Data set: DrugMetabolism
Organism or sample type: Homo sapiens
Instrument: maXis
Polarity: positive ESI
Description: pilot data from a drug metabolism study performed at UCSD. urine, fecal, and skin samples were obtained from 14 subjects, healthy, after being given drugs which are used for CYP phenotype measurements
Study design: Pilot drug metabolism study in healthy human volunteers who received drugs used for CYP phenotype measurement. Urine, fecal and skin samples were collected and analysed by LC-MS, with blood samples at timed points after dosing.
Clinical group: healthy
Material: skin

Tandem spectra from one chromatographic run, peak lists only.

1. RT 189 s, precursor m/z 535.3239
mass/charge|Int.
89.055|43
102.063|33
124.077|36
133.083|90
144.076|29
147.043|31
155.097|45
177.110|86
188.103|31
199.122|49
291.193|23
337.103|32
533.272|100
533.310|91

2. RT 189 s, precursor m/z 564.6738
mass/charge|Int.
89.054|62
124.080|20
133.084|67
146.091|30
155.100|44
166.089|25
177.111|57
199.124|49
210.115|28
221.124|30
243.148|20
249.146|39
337.106|100
338.113|22

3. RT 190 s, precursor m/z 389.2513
mass/charge|Int.
149.080|2
167.069|3
167.103|2
179.063|2
289.138|2
293.192|2
304.114|3
310.122|3
332.169|2
333.159|2
369.146|4
373.201|4
387.146|5
389.251|100

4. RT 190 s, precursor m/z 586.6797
mass/charge|Int.
89.054|83
102.064|38
124.079|32
133.083|90
166.087|36
177.109|100
221.143|42
283.165|38
335.194|34
438.242|39
583.305|53
583.378|66
584.315|41
584.389|75

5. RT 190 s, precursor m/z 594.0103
mass/charge|Int.
89.054|73
102.062|24
117.088|14
124.078|26
133.083|100
144.073|17
155.097|31
177.111|52
221.137|37
265.164|20
590.305|18
590.805|46
591.309|41
592.306|30

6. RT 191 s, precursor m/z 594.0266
mass/charge|Int.
89.054|64
124.076|40
133.082|100
147.046|30
177.113|56
181.047|22
191.066|44
221.139|37
233.079|21
363.183|22
417.156|31
590.809|22
591.178|20
591.317|72

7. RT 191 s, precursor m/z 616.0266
mass/charge|Int.
89.057|71
133.083|29
144.073|41
177.110|55
188.101|26
210.113|26
298.174|28
303.126|36
351.217|31
612.318|48
612.360|28
612.816|100
613.317|53
614.352|39

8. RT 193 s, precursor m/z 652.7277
mass/charge|Int.
89.056|19
124.077|11
133.083|37
146.089|8
155.100|7
166.086|7
177.111|26
188.100|10
199.124|7
221.141|9
335.184|18
337.103|100
337.161|6
338.109|16

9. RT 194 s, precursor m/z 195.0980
mass/charge|Int.
109.097|7
133.065|9
134.100|11
135.033|5
135.109|6
137.030|5
138.060|5
155.104|7
159.047|9
161.092|6
173.010|5
177.129|5
190.985|5
195.098|100

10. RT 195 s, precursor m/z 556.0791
mass/charge|Int.
80.049|26
87.039|18
89.055|94
102.063|46
124.078|41
133.083|100
146.092|36
155.097|37
168.103|17
177.111|85
190.119|15
199.124|25
221.137|30
553.325|17

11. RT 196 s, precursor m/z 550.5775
mass/charge|Int.
80.049|26
89.055|86
102.063|42
124.078|57
133.083|100
155.097|35
166.086|40
177.110|95
210.115|32
221.137|27
233.077|26
337.105|81
338.108|27
548.295|29

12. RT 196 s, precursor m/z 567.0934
mass/charge|Int.
80.050|24
89.055|61
102.063|41
124.077|49
133.082|100
146.091|28
155.095|22
168.103|23
177.111|76
199.124|28
221.134|27
565.302|29
565.326|25
565.367|34

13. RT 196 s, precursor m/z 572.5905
mass/charge|Int.
89.055|35
124.078|11
133.082|41
144.075|16
146.091|13
155.097|17
166.086|15
177.111|31
199.125|9
219.114|10
293.168|8
299.111|100
365.142|15
569.311|9

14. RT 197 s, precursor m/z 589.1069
mass/charge|Int.
80.049|19
87.038|15
89.054|77
102.064|32
124.077|49
133.083|100
146.091|31
155.096|25
168.105|17
177.111|87
188.103|13
199.123|25
210.114|13
221.137|27

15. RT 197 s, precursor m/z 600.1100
mass/charge|Int.
87.040|13
89.055|54
102.063|35
124.077|27
133.083|100
146.091|21
155.095|18
168.106|19
177.111|57
188.101|12
199.123|19
221.136|29
243.149|11
597.361|24

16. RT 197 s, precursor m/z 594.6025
mass/charge|Int.
89.054|78
102.065|22
124.079|24
133.083|100
144.075|18
155.095|33
166.088|52
177.110|56
188.102|33
221.141|28
232.131|20
254.142|21
591.318|25
592.315|27

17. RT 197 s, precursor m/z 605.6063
mass/charge|Int.
89.057|59
102.064|61
124.077|43
133.082|100
144.075|51
146.091|21
155.097|27
166.088|43
168.106|32
177.108|41
188.104|30
210.115|22
221.138|32
337.103|18

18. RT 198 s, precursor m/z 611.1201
mass/charge|Int.
80.049|14
89.054|52
102.064|23
124.079|25
133.083|100
144.076|12
146.089|28
155.096|35
168.105|16
177.110|55
199.126|13
221.138|40
243.154|14
609.328|36

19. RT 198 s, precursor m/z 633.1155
mass/charge|Int.
87.040|20
89.055|55
102.063|35
124.078|32
133.083|100
146.091|43
155.096|28
166.087|19
168.106|26
177.111|87
190.117|20
199.124|31
221.135|32
633.108|23

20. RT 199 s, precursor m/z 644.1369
mass/charge|Int.
89.054|99
102.063|31
124.079|40
133.082|100
144.073|27
146.093|28
155.096|39
166.087|26
168.108|22
177.111|92
188.102|20
199.123|53
221.137|45
265.170|17

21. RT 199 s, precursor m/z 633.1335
mass/charge|Int.
89.054|65
102.063|34
124.078|21
133.084|100
144.074|33
146.090|21
155.097|37
166.087|24
177.110|62
178.112|17
199.123|18
210.116|27
221.137|41
243.152|16

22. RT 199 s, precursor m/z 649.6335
mass/charge|Int.
89.055|39
102.063|35
124.077|34
133.083|100
144.076|25
146.092|36
155.097|40
166.088|59
177.108|51
188.098|28
221.137|55
265.165|36
337.102|80
411.163|34

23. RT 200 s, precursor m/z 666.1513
mass/charge|Int.
87.041|18
89.054|65
102.064|22
124.075|28
133.083|100
146.092|37
155.095|38
166.090|16
168.106|27
177.110|87
221.137|33
243.150|21
265.164|19
664.625|17

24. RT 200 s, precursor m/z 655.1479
mass/charge|Int.
80.049|22
89.054|73
124.077|31
133.083|100
146.091|49
177.110|70
199.124|35
210.116|28
221.136|47
243.150|30
337.105|25
338.110|32
653.377|25
653.401|26

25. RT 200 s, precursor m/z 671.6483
mass/charge|Int.
89.054|100
102.064|20
124.079|34
131.073|26
133.083|80
146.091|53
166.087|88
177.111|78
188.101|51
210.117|39
221.138|22
265.145|22
276.158|22
669.257|25

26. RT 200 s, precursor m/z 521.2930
mass/charge|Int.
89.054|7
102.065|8
124.077|4
133.083|14
155.096|5
166.089|3
177.116|3
188.101|3
199.122|3
261.109|3
280.155|3
519.255|9
519.294|16
521.293|100

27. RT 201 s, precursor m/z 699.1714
mass/charge|Int.
89.055|88
102.061|29
124.078|50
133.083|100
144.075|26
146.092|26
147.090|19
155.097|46
166.088|27
177.109|63
190.118|24
210.110|27
232.129|24
697.390|19

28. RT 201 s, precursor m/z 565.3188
mass/charge|Int.
80.048|4
89.055|13
102.063|11
124.078|11
133.083|20
144.073|8
146.091|11
155.097|9
166.089|6
177.110|19
199.125|6
221.135|4
563.348|14
565.320|100

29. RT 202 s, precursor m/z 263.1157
mass/charge|Int.
261.110|100
263.115|24

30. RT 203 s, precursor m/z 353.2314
mass/charge|Int.
125.095|8
149.093|4
177.132|4
181.092|3
197.008|4
223.980|3
234.119|6
235.133|3
258.101|4
307.144|5
333.209|5
351.183|10
351.212|17
353.228|100

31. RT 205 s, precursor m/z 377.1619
mass/charge|Int.
197.082|7
206.087|3
258.101|100
259.104|4
295.084|4

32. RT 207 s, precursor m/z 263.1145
mass/charge|Int.
261.108|100
263.116|29

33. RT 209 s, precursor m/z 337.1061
mass/charge|Int.
95.085|2
97.057|2
123.076|2
155.103|3
179.095|2
181.080|3
185.112|2
195.096|2
205.146|2
223.134|2
317.173|2
335.183|8
335.226|4
337.105|100

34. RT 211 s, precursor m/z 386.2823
mass/charge|Int.
99.036|9
99.078|7
136.085|11
182.089|12
209.121|17
242.113|9
250.141|7
250.166|13
279.145|9
282.135|11
292.174|8
340.271|7
341.279|10
386.279|100

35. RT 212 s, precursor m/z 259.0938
mass/charge|Int.
259.094|100

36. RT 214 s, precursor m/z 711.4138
mass/charge|Int.
184.067|6
188.099|4
201.059|4
251.123|5
285.170|6
315.186|7
367.209|5
419.235|5
474.224|5
620.359|5
677.428|7
708.348|7
709.385|17
711.415|100

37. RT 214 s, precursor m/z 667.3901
mass/charge|Int.
166.095|3
167.106|3
305.156|3
337.105|11
349.199|3
351.206|3
353.225|4
523.262|3
663.400|3
664.333|5
665.345|7
665.389|5
665.413|6
667.386|100

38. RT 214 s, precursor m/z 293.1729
mass/charge|Int.
93.065|15
121.061|11
123.037|59
137.090|12
151.113|18
157.111|14
177.086|15
183.096|32
193.122|16
231.125|11
235.129|26
277.216|14
291.195|19
293.173|100

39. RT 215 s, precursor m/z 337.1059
mass/charge|Int.
151.109|1
156.078|2
157.088|1
169.083|1
180.103|1
193.082|1
223.096|1
254.083|1
261.194|1
300.237|1
335.183|11
335.221|3
335.259|1
337.105|100

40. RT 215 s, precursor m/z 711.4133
mass/charge|Int.
183.098|3
201.039|3
289.174|3
365.191|3
367.128|4
395.206|3
405.242|3
418.747|4
503.043|3
541.142|3
708.390|4
708.417|4
709.371|9
711.414|100

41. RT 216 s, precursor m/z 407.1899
mass/charge|Int.
120.049|1
139.047|2
147.041|1
147.112|2
149.128|1
237.169|1
349.208|2
353.255|1
360.706|1
387.224|1
387.253|2
405.152|3
405.225|9
407.190|100

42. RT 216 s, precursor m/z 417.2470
mass/charge|Int.
149.063|1
233.075|2
233.113|2
245.141|2
283.113|1
303.138|1
349.133|1
355.156|1
387.234|2
399.248|1
415.225|3
415.271|1
415.313|2
417.246|100

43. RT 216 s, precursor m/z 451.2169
mass/charge|Int.
191.103|1
333.092|1
361.163|2
449.180|35
449.254|6
451.216|100

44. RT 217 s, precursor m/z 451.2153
mass/charge|Int.
333.095|7
449.179|84
449.248|12
451.215|100

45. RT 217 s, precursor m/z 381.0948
mass/charge|Int.
81.036|9
109.068|7
169.085|11
177.087|8
179.104|7
197.116|7
233.078|47
263.161|8
266.122|8
290.138|8
363.265|9
379.172|10
379.210|27
381.094|100

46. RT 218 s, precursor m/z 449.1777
mass/charge|Int.
125.095|2
133.062|2
149.055|2
203.124|1
241.145|2
249.159|2
333.091|6
334.106|2
351.216|2
429.257|2
447.191|2
447.234|2
447.273|4
449.178|100

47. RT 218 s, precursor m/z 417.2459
mass/charge|Int.
125.090|2
131.090|1
151.107|1
155.105|1
227.130|2
229.136|1
245.137|1
245.156|1
259.195|1
334.100|1
399.225|1
400.253|1
415.209|4
417.246|100

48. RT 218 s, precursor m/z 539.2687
mass/charge|Int.
143.105|1
147.045|1
191.067|1
225.146|1
261.108|1
294.178|1
309.172|1
487.339|1
503.339|1
505.354|1
536.331|2
537.296|2
537.334|2
539.268|100

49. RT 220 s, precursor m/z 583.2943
mass/charge|Int.
133.082|1
147.045|2
165.088|1
191.070|1
193.082|1
235.100|1
279.120|1
403.173|1
463.194|3
523.215|4
524.222|1
580.344|3
581.354|4
583.293|100

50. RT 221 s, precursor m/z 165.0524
mass/charge|Int.
105.027|11
105.064|5
106.028|6
121.025|27
123.113|6
130.063|7
135.115|4
147.082|5
165.055|100

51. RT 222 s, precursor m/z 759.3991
mass/charge|Int.
133.080|3
147.044|7
171.134|3
253.153|4
351.185|4
377.712|3
391.181|3
755.437|8
756.440|9
757.281|3
757.336|4
757.383|4
757.436|7
759.403|100

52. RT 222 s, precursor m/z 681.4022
mass/charge|Int.
153.085|2
227.126|2
318.189|2
337.103|7
338.118|2
351.212|2
353.104|2
365.137|12
366.141|3
678.322|1
679.326|3
679.390|5
679.427|3
681.403|100

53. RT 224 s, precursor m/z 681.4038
mass/charge|Int.
171.131|1
337.108|2
338.109|1
349.198|1
351.184|1
351.216|1
353.099|20
354.106|3
365.138|4
366.138|1
537.293|1
679.396|1
681.403|100

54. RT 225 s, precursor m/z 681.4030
mass/charge|Int.
337.100|2
353.099|4
354.109|1
355.110|1
365.134|3
365.184|1
365.231|1
366.140|1
367.114|1
369.100|1
537.288|1
679.370|1
679.399|1
681.402|100

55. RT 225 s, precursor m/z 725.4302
mass/charge|Int.
89.055|1
133.086|1
336.228|1
337.165|1
390.198|1
393.221|1
409.158|2
410.171|1
449.239|1
721.486|1
722.463|1
723.368|1
723.468|1
725.429|100

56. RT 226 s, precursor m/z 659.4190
mass/charge|Int.
89.054|14
133.084|22
171.135|100
172.139|8
177.111|14
189.107|9
227.125|8
239.142|8
245.133|7
347.180|11
419.235|8
625.319|9
643.333|9
659.419|31

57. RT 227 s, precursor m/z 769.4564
mass/charge|Int.
89.055|2
167.106|2
205.121|2
227.129|1
239.154|1
290.278|2
317.186|1
341.198|1
355.279|1
419.236|1
766.405|2
767.373|2
767.428|3
769.456|100

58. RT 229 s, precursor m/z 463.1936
mass/charge|Int.
123.039|2
149.055|2
193.079|2
243.081|6
245.109|2
251.090|2
341.155|3
368.207|2
411.251|2
460.232|2
460.333|3
461.253|11
461.278|10
463.195|100

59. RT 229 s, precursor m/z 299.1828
mass/charge|Int.
85.095|12
95.081|9
135.113|9
159.119|10
185.108|9
217.073|9
233.223|14
245.071|16
263.082|12
279.229|10
280.237|13
297.202|9
297.295|14
299.181|100

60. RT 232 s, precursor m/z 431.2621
mass/charge|Int.
81.028|1
133.061|4
159.072|1
269.134|1
297.133|2
395.290|3
396.285|1
412.326|1
429.192|1
429.230|1
429.256|2
431.262|100

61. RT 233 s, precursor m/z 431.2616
mass/charge|Int.
133.062|2
163.100|2
199.116|2
218.201|2
257.115|2
291.155|2
334.176|2
369.323|2
391.249|2
395.282|2
428.710|3
429.218|5
429.290|3
431.262|100

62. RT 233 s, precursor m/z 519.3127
mass/charge|Int.
95.080|2
123.114|2
169.082|2
183.104|2
227.170|2
233.070|3
283.120|2
305.136|2
516.257|14
516.756|14
517.278|16
517.308|18
517.759|3
519.314|100

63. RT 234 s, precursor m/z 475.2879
mass/charge|Int.
149.055|5
183.103|5
193.161|6
197.032|4
199.101|4
249.149|4
317.165|4
324.152|6
332.142|4
359.230|5
472.727|8
473.243|14
473.281|17
475.286|100

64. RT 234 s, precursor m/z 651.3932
mass/charge|Int.
125.091|3
335.217|5
337.104|51
338.109|11
365.138|3
647.402|3
648.333|16
648.393|3
648.834|19
649.275|4
649.339|16
649.397|7
649.835|6
651.393|100

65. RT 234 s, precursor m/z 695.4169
mass/charge|Int.
175.112|3
254.249|5
352.665|3
365.137|4
379.216|4
379.252|3
575.241|5
635.267|5
692.355|15
692.393|9
692.854|9
693.308|5
693.402|13
695.421|100

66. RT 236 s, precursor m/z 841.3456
mass/charge|Int.
279.174|3
339.195|3
541.238|1
601.264|2
661.280|2
721.301|7
722.300|2
781.326|19
782.325|5
783.338|2
837.479|1
838.434|1
839.445|1
841.345|100

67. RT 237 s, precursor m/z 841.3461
mass/charge|Int.
279.177|1
339.197|1
399.218|1
481.224|1
541.247|1
601.266|1
661.292|3
721.303|5
722.303|2
781.326|12
782.327|4
783.333|2
839.446|1
841.346|100

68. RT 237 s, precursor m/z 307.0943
mass/charge|Int.
123.079|6
137.057|100
138.062|10
182.149|10
189.131|5
221.117|10
245.068|6
245.107|5
263.202|6
289.181|5
305.163|14
305.206|6
305.294|6
307.091|77

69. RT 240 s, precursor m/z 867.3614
mass/charge|Int.
165.070|3
367.266|3
372.330|3
425.240|4
627.275|4
747.317|7
807.338|21
808.349|7
809.350|3
864.497|6
865.002|5
865.423|4
865.487|7
867.360|100

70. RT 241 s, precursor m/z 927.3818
mass/charge|Int.
221.130|1
268.259|2
365.212|1
371.329|2
507.239|1
567.260|1
687.299|3
747.326|3
807.339|6
808.346|1
867.360|16
868.361|8
869.376|2
927.383|100

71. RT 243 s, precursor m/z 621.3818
mass/charge|Int.
199.172|2
200.169|2
289.940|2
290.927|2
381.130|4
393.972|3
415.971|2
455.992|3
475.996|3
477.989|5
540.007|12
558.014|3
619.351|4
621.382|100

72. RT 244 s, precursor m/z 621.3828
mass/charge|Int.
133.084|1
199.168|2
331.956|1
335.224|1
381.134|3
393.972|1
455.992|1
475.990|1
477.983|2
540.005|7
541.008|2
558.019|2
619.378|3
621.383|100

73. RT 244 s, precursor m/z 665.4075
mass/charge|Int.
89.054|1
199.168|2
209.111|1
227.201|1
337.104|2
351.242|1
381.148|1
493.248|1
603.318|1
662.048|1
662.346|1
663.324|1
663.371|2
665.409|100

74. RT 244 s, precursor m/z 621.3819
mass/charge|Int.
227.124|1
245.933|1
291.938|1
381.127|1
393.969|2
413.981|1
455.987|1
475.990|2
477.986|2
540.007|6
558.015|2
600.347|1
619.385|2
621.383|100

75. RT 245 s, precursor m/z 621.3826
mass/charge|Int.
247.932|1
289.941|1
311.948|1
331.955|1
351.959|1
393.971|3
413.975|1
415.973|1
455.986|2
475.994|2
477.990|2
540.005|9
558.016|3
621.382|100

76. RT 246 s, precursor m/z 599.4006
mass/charge|Int.
89.052|3
133.084|14
145.083|11
177.110|8
189.110|5
199.168|100
200.172|17
253.141|3
331.190|3
597.326|5
599.399|18

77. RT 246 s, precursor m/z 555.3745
mass/charge|Int.
101.056|3
133.082|8
145.082|8
199.169|100
200.172|13
251.147|4
555.375|16

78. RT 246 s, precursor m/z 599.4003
mass/charge|Int.
89.053|4
133.083|13
145.085|14
177.110|7
189.112|4
199.168|100
200.170|14
311.126|4
599.400|18

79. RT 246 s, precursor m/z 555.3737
mass/charge|Int.
89.054|3
133.084|13
145.084|8
199.168|100
200.170|16
553.329|4
555.372|13

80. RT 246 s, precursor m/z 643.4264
mass/charge|Int.
89.054|8
101.052|4
133.082|27
145.082|5
177.110|12
189.112|7
199.168|100
200.171|13
207.123|3
641.288|4
643.424|17

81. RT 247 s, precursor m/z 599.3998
mass/charge|Int.
89.055|13
101.057|4
133.083|9
145.083|4
177.109|5
189.114|5
199.168|100
200.170|19
201.176|5
227.126|4
233.138|6
311.126|5
405.287|4
599.400|25

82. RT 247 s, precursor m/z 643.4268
mass/charge|Int.
89.056|9
101.057|4
133.082|20
145.082|5
177.111|9
189.117|6
199.169|100
200.173|12
221.137|5
227.121|3
332.256|4
349.266|3
641.272|5
643.427|30

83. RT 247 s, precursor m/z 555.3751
mass/charge|Int.
89.055|4
101.056|4
133.082|15
189.108|5
195.122|3
199.168|100
200.171|13
209.151|3
227.201|3
361.259|5
555.372|12

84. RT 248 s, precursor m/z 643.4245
mass/charge|Int.
133.081|16
145.085|9
177.110|18
189.110|13
191.104|9
199.167|100
200.164|8
327.114|6
337.106|16
454.275|7
640.360|8
641.290|7
641.325|9
643.418|20

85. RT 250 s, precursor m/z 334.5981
mass/charge|Int.
105.029|28
106.033|3
149.057|100
150.060|38
151.065|5
160.988|4
178.999|7
197.011|6
215.023|5
267.055|7
285.065|6

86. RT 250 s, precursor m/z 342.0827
mass/charge|Int.
105.029|88
149.057|100
150.061|6
163.070|8
220.985|4
237.002|4
239.001|17
265.016|10
281.030|7
283.026|67
284.028|10
285.029|7
340.113|7
342.082|20

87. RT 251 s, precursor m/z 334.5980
mass/charge|Int.
105.029|25
149.057|100
150.061|35
179.000|7
197.011|8
215.022|4
267.056|6
273.078|4
285.063|9

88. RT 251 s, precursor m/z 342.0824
mass/charge|Int.
105.029|91
106.033|7
149.057|100
150.060|12
163.074|15
182.972|6
212.983|13
220.991|6
238.999|12
265.016|21
283.026|96
284.029|18
340.110|10
342.083|12

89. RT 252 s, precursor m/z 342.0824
mass/charge|Int.
105.029|85
106.032|8
149.057|100
150.058|8
163.075|22
212.985|8
238.999|13
240.002|6
265.012|9
283.026|75
284.026|11
285.031|10
340.113|9
342.082|17

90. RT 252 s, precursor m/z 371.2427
mass/charge|Int.
113.065|3
121.097|5
125.092|19
127.106|13
128.111|3
147.075|6
149.056|13
159.073|14
161.059|4
171.096|9
189.111|18
227.129|4
369.391|5
371.244|100

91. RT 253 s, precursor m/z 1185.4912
mass/charge|Int.
475.262|1
705.326|1
825.367|1
885.373|1
945.414|1
1005.435|2
1006.437|1
1007.425|1
1065.455|4
1066.452|2
1125.469|6
1126.477|3
1127.473|2
1185.488|100
